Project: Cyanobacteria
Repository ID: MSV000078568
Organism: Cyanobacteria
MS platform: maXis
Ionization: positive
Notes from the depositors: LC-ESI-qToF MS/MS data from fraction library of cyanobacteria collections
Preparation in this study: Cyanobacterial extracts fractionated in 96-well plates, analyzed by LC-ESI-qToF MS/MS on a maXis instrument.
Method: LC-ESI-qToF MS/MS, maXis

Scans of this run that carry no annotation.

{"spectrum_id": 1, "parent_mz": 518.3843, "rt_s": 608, "peakList": [[305.126,1.00],[473.317,0.91],[361.190,0.73],[362.192,0.39],[474.318,0.34],[418.252,0.25],[518.386,0.22],[485.291,0.22],[306.132,0.20],[516.506,0.20],[515.302,0.19],[417.259,0.19],[413.276,0.18],[515.352,0.15],[515.407,0.13],[250.064,0.11],[275.209,0.11],[264.865,0.11]]}

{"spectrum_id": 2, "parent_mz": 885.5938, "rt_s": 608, "peakList": [[495.299,1.00],[496.301,0.55],[494.563,0.31],[413.265,0.29],[495.564,0.15],[410.467,0.11],[497.302,0.07],[411.468,0.06],[591.247,0.05],[414.267,0.04],[560.226,0.04],[566.906,0.04],[628.838,0.04],[496.161,0.04],[503.253,0.04],[609.276,0.04],[495.226,0.03],[117.016,0.03]]}

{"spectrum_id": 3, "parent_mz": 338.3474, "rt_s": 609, "peakList": [[321.313,1.00],[303.300,0.48],[128.108,0.32],[111.115,0.21],[134.997,0.21],[304.308,0.21],[135.121,0.20],[322.325,0.19],[111.082,0.16],[240.230,0.16],[97.101,0.15],[156.139,0.15],[157.148,0.15],[212.203,0.15],[142.128,0.15],[125.101,0.14],[114.124,0.14],[139.117,0.14]]}

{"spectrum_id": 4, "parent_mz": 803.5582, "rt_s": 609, "peakList": [[413.263,1.00],[414.266,0.36],[415.275,0.12],[301.140,0.08],[226.949,0.05],[306.892,0.05],[302.145,0.04],[497.190,0.04],[498.903,0.04],[310.209,0.04],[189.017,0.04],[485.727,0.04],[561.786,0.04],[660.179,0.04],[371.233,0.03],[410.472,0.03],[171.007,0.03],[377.375,0.03]]}

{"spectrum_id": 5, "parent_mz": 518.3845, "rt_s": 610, "peakList": [[451.374,1.00],[516.357,0.40],[362.238,0.30],[473.316,0.30],[516.522,0.28],[474.329,0.27],[361.186,0.25],[305.126,0.25],[451.428,0.22],[452.379,0.20],[133.064,0.16],[451.231,0.16],[249.062,0.15],[302.151,0.15],[395.714,0.15],[475.318,0.15],[253.187,0.15],[270.316,0.15]]}

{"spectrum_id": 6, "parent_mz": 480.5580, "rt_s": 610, "peakList": [[413.255,1.00],[256.299,0.49],[270.314,0.45],[361.787,0.45],[365.065,0.40],[197.156,0.38],[477.315,0.37],[361.321,0.36],[311.230,0.35],[305.140,0.33],[255.284,0.32],[291.181,0.32],[126.971,0.30],[380.792,0.29],[283.026,0.28],[333.210,0.28],[448.301,0.28],[241.239,0.27]]}

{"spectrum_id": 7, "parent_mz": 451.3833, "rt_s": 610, "peakList": [[413.268,1.00],[432.166,0.63],[129.982,0.58],[449.353,0.57],[414.274,0.54],[146.913,0.46],[306.898,0.42],[323.143,0.40],[328.081,0.40],[378.225,0.40],[218.173,0.39],[449.198,0.37],[448.279,0.36],[381.328,0.35],[226.950,0.34],[268.299,0.32],[449.274,0.30],[448.364,0.28]]}

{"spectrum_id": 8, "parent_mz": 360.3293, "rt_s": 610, "peakList": [[226.948,1.00],[328.259,0.83],[158.963,0.78],[156.988,0.67],[149.022,0.64],[209.040,0.61],[358.220,0.61],[231.206,0.58],[165.026,0.57],[269.275,0.53],[105.064,0.51],[295.011,0.51],[275.199,0.49],[237.139,0.47],[252.933,0.47]]}

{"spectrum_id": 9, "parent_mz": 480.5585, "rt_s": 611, "peakList": [[391.383,1.00],[171.066,0.92],[272.903,0.88],[377.244,0.88],[189.157,0.82],[328.204,0.80],[252.870,0.78],[438.808,0.78],[208.140,0.77],[232.130,0.77],[263.158,0.77],[279.199,0.77],[155.069,0.73],[280.245,0.73],[307.174,0.73],[478.277,0.73],[478.386,0.73],[411.722,0.72]]}

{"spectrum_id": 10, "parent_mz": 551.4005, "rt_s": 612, "peakList": [[549.287,1.00],[549.401,0.62],[549.364,0.49],[493.345,0.46],[105.066,0.40],[483.222,0.39],[130.992,0.38],[548.595,0.38],[185.119,0.37],[507.397,0.37],[548.297,0.36],[212.136,0.34],[434.259,0.34],[494.365,0.34],[244.132,0.33],[481.281,0.33],[548.707,0.32],[477.230,0.32]]}

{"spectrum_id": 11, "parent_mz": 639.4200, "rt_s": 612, "peakList": [[569.312,1.00],[637.308,0.82],[602.239,0.69],[243.132,0.68],[456.910,0.66],[524.166,0.64],[312.661,0.59],[158.957,0.57],[308.078,0.57],[311.301,0.57],[487.792,0.57],[191.073,0.55],[557.247,0.53],[244.182,0.52],[362.936,0.52],[258.830,0.51],[605.281,0.51],[285.305,0.50]]}

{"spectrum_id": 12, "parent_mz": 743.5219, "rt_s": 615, "peakList": [[321.149,1.00],[244.082,0.71],[404.910,0.71],[741.479,0.71],[488.260,0.68],[513.623,0.68],[692.269,0.63],[316.317,0.61],[407.720,0.61],[522.238,0.61],[487.271,0.59],[739.503,0.59],[226.949,0.58],[741.759,0.56],[382.218,0.55],[549.871,0.55],[673.338,0.55],[674.227,0.55]]}

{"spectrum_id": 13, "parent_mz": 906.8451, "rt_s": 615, "peakList": [[226.948,1.00],[362.920,0.31],[634.875,0.25],[430.905,0.21],[903.561,0.19],[158.963,0.19],[702.867,0.16],[347.113,0.14],[770.864,0.13],[904.557,0.12],[420.898,0.12],[579.202,0.12],[550.240,0.12],[488.867,0.10],[771.527,0.10],[237.120,0.10],[285.260,0.10],[438.481,0.10]]}

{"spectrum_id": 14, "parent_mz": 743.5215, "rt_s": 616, "peakList": [[226.949,1.00],[741.483,0.99],[722.514,0.75],[430.907,0.68],[200.952,0.67],[540.888,0.66],[722.559,0.61],[320.868,0.59],[739.439,0.58]]}

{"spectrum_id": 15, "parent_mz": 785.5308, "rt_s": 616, "peakList": [[226.951,1.00],[259.185,0.86],[146.055,0.82],[653.382,0.82],[362.931,0.67],[453.287,0.64],[294.935,0.62],[434.278,0.62],[548.323,0.61],[305.108,0.60],[441.290,0.60],[172.963,0.58],[401.834,0.58],[686.433,0.58],[689.377,0.58],[147.829,0.56],[195.082,0.56],[492.305,0.56]]}

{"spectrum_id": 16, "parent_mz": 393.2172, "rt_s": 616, "peakList": [[149.024,1.00],[353.787,0.71],[358.727,0.62],[290.230,0.57],[370.937,0.57],[226.945,0.56],[247.136,0.56],[391.200,0.54],[252.980,0.51],[348.781,0.48]]}

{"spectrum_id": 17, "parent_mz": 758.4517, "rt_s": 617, "peakList": [[755.456,1.00],[226.949,0.81],[700.410,0.68],[698.406,0.67],[432.194,0.52],[755.503,0.48],[756.449,0.47],[461.229,0.44],[756.497,0.44],[611.200,0.40],[502.232,0.39],[662.432,0.36],[745.504,0.35],[270.983,0.33],[663.454,0.33],[599.384,0.31],[755.256,0.31],[638.193,0.31]]}

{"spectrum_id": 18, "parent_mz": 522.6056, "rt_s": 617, "peakList": [[520.573,1.00],[270.314,0.53],[184.886,0.39],[455.308,0.33],[175.096,0.31],[481.276,0.31],[308.959,0.27],[478.835,0.25],[284.287,0.24],[463.310,0.24],[521.036,0.24],[323.036,0.23],[519.810,0.23],[233.108,0.21],[271.316,0.21],[504.299,0.21],[283.177,0.18],[452.334,0.18]]}

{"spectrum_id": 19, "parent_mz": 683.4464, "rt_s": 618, "peakList": [[681.206,1.00],[520.130,0.86],[521.130,0.59],[622.193,0.48],[564.162,0.46],[610.198,0.43],[640.180,0.43],[639.209,0.40],[404.137,0.38],[477.373,0.37],[589.370,0.34],[594.173,0.33],[680.487,0.32],[439.275,0.32],[681.431,0.32],[287.144,0.31],[128.954,0.30],[138.025,0.29]]}

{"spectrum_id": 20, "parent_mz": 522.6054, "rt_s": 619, "peakList": [[520.580,1.00],[270.310,0.36],[520.331,0.28],[188.099,0.26],[298.172,0.25],[320.862,0.25],[388.844,0.24],[456.845,0.24],[464.515,0.24],[268.300,0.23],[485.785,0.23],[442.355,0.21],[189.100,0.21],[252.902,0.21],[370.413,0.20],[519.823,0.20],[481.284,0.20],[184.900,0.19]]}

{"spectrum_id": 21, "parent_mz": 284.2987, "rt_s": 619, "peakList": [[191.029,1.00],[215.904,0.84],[261.047,0.84],[239.147,0.77],[268.300,0.73],[274.065,0.71],[219.053,0.61],[154.161,0.58]]}

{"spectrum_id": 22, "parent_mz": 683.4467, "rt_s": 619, "peakList": [[681.213,1.00],[681.443,0.96],[681.387,0.47],[158.960,0.40],[520.128,0.39],[326.217,0.37],[622.199,0.36],[496.151,0.34],[353.077,0.34],[279.189,0.31],[617.313,0.31],[405.134,0.29],[522.138,0.29],[495.147,0.28],[633.544,0.28],[226.944,0.27],[510.765,0.27],[515.092,0.27]]}

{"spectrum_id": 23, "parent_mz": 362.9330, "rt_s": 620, "peakList": [[226.949,1.00],[360.323,0.53],[158.959,0.32],[361.326,0.12],[199.179,0.11],[361.114,0.10],[288.146,0.10],[182.895,0.09],[122.102,0.08],[192.141,0.08],[242.121,0.08],[285.302,0.08],[361.201,0.08],[314.910,0.07],[295.182,0.07],[293.202,0.07],[185.889,0.07],[361.236,0.07]]}

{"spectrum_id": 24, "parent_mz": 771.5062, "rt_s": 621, "peakList": [[769.517,1.00],[226.951,0.88],[634.878,0.53],[498.901,0.47],[158.963,0.40],[566.892,0.39],[294.934,0.39],[427.277,0.32],[767.539,0.32],[702.867,0.31],[498.945,0.31],[362.924,0.28],[734.416,0.26],[155.113,0.25],[361.242,0.24],[494.323,0.24],[389.244,0.23],[703.423,0.23]]}

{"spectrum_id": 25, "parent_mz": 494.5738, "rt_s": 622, "peakList": [[226.948,1.00],[492.548,0.83],[492.363,0.35],[362.923,0.30],[427.285,0.24],[130.161,0.16],[360.345,0.16],[463.255,0.16],[304.125,0.14],[136.893,0.14],[461.267,0.13],[463.283,0.13],[242.276,0.13],[428.134,0.13],[457.245,0.13],[184.886,0.12],[220.933,0.12],[347.125,0.12]]}

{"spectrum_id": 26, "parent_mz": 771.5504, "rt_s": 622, "peakList": [[226.950,1.00],[769.516,0.98],[498.898,0.58],[158.965,0.23],[634.873,0.18],[566.880,0.18],[430.915,0.17],[702.860,0.16],[265.159,0.16],[634.417,0.15],[362.915,0.15],[159.019,0.14],[244.017,0.14],[227.961,0.14],[545.414,0.14],[321.121,0.14],[767.822,0.14],[165.953,0.13]]}

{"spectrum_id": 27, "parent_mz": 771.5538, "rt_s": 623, "peakList": [[769.520,1.00],[498.900,0.51],[226.950,0.48],[430.909,0.32],[634.863,0.29],[566.881,0.26],[362.923,0.19],[633.402,0.19]]}

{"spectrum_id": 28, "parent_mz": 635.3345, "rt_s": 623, "peakList": [[561.284,1.00],[563.294,0.66],[562.287,0.41],[564.306,0.37],[430.914,0.33],[461.233,0.31],[533.253,0.25],[226.949,0.24],[534.246,0.22],[460.228,0.20],[362.926,0.20],[158.966,0.19],[633.430,0.16],[607.283,0.15],[447.225,0.14],[448.221,0.14],[607.323,0.13],[565.299,0.12]]}

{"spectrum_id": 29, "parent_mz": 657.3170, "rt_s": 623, "peakList": [[539.247,1.00],[226.947,0.64],[655.388,0.61],[271.170,0.60],[163.050,0.50],[216.146,0.47],[317.916,0.47],[184.887,0.45],[654.384,0.45],[323.133,0.44],[556.219,0.43],[127.072,0.42],[540.249,0.42],[590.462,0.42],[388.848,0.41],[404.232,0.41],[521.894,0.41],[541.235,0.39]]}

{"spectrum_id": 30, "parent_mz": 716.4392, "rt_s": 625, "peakList": [[226.950,1.00],[430.919,0.56],[362.927,0.51],[714.442,0.49],[696.438,0.47],[158.966,0.41],[517.332,0.41],[413.276,0.39],[460.223,0.38],[133.007,0.35],[464.246,0.35],[139.035,0.34],[133.028,0.32],[414.268,0.32],[294.220,0.31],[265.154,0.30],[385.193,0.30],[388.268,0.29]]}
